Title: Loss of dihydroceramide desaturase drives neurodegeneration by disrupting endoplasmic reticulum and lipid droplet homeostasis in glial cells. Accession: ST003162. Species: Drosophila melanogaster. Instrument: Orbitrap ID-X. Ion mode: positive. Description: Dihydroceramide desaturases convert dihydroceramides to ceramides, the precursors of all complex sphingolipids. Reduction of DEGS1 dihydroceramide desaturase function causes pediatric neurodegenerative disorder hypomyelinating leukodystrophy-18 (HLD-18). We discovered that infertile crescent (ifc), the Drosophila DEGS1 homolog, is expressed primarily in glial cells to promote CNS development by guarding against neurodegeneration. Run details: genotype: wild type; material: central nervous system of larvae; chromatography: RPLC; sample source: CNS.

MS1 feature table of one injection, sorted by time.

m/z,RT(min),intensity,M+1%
601.225,10.13,1.4e5,25
404.373,10.13,1.2e5,-
793.154,10.13,1.0e5,-
594.845,10.14,3.4e5,-
595.208,10.14,2.1e5,26
1300.928,10.14,8.5e4,64
815.136,10.14,6.3e4,33
968.754,10.15,8.8e4,-
663.196,10.15,4.8e4,34
530.348,10.16,1.2e5,33
460.269,10.16,1.2e5,28
431.384,10.16,1.1e5,-
225.207,10.17,1.5e5,-
552.884,10.18,2.3e5,37
448.291,10.18,1.1e5,-
808.756,10.18,8.7e4,-
552.382,10.20,3.1e5,27
1256.902,10.23,9.8e4,65
592.461,10.25,5.0e4,33
547.403,10.26,4.8e4,42
368.425,10.26,8.4e4,-
632.492,10.28,6.7e4,37
590.445,10.28,5.7e4,34
545.387,10.30,5.4e4,30
1212.876,10.30,1.3e5,69
1070.734,10.36,4.7e4,65
530.369,10.37,1.7e5,58
1168.850,10.40,1.7e5,68
1124.823,10.50,2.0e5,61
910.625,10.53,5.2e4,58
1026.708,10.56,5.9e4,70
592.461,10.56,5.4e4,30
1080.797,10.59,2.3e5,67
814.773,10.59,8.1e4,-
792.791,10.62,1.2e5,-
990.736,10.64,5.5e4,-
1006.702,10.65,5.0e4,-
355.070,10.67,9.1e4,24
655.206,10.68,1.7e5,41
371.101,10.68,1.6e5,22
